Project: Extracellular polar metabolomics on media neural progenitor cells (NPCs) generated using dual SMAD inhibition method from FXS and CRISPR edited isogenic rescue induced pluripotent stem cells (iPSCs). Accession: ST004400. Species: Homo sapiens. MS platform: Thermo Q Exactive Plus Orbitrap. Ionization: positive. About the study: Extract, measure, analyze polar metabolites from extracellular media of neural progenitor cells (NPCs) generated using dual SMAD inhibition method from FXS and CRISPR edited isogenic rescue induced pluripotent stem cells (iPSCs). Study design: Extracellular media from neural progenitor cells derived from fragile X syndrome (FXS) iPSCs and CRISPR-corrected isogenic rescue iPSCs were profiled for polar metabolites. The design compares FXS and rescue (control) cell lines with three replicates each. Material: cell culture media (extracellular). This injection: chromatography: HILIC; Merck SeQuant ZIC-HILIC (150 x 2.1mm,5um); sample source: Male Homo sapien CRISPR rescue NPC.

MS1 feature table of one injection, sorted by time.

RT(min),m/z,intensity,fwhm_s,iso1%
11.81,150.077,1.5e5,97,-
11.81,204.123,4.6e4,16,-
11.81,133.101,4.4e4,33,-
11.81,148.087,4.3e4,39,-
11.83,140.070,8.5e4,41,-
11.83,365.105,6.4e4,17,-
11.83,154.072,3.6e4,12,-
11.83,400.244,3.0e4,10,-
11.86,88.073,1.1e5,91,-
11.86,174.112,3.9e4,9,-
11.86,122.096,3.8e4,33,-
11.86,196.116,3.8e4,12,-
11.88,272.185,4.7e4,52,-
11.88,163.144,4.5e4,54,-
11.88,101.116,4.3e4,45,-
11.88,191.139,3.2e4,10,-
11.90,159.092,7.0e4,32,-
11.90,74.099,5.9e4,16,-
11.90,150.102,4.7e4,30,-
11.90,75.094,3.3e4,20,-
11.93,127.050,4.7e4,33,-
11.93,274.994,4.5e4,35,-
11.93,134.071,3.4e4,14,-
11.95,351.937,7.1e4,78,-
11.95,184.144,3.6e4,32,-
11.95,192.098,2.9e4,14,-
11.98,172.112,4.4e4,32,-
11.98,168.149,4.2e4,16,-
11.98,365.206,3.9e4,10,-
11.98,205.086,3.3e4,20,-
11.98,213.171,3.0e4,9,-
12.00,316.190,3.8e4,14,-
12.00,378.900,3.8e4,16,-
12.00,487.890,3.6e4,22,-
12.00,186.076,3.1e4,14,-
12.02,218.936,4.7e4,20,-
12.02,206.067,4.6e4,19,-
12.05,452.880,1.1e5,81,-
12.05,218.984,6.3e4,81,-
12.05,122.077,4.7e4,98,-
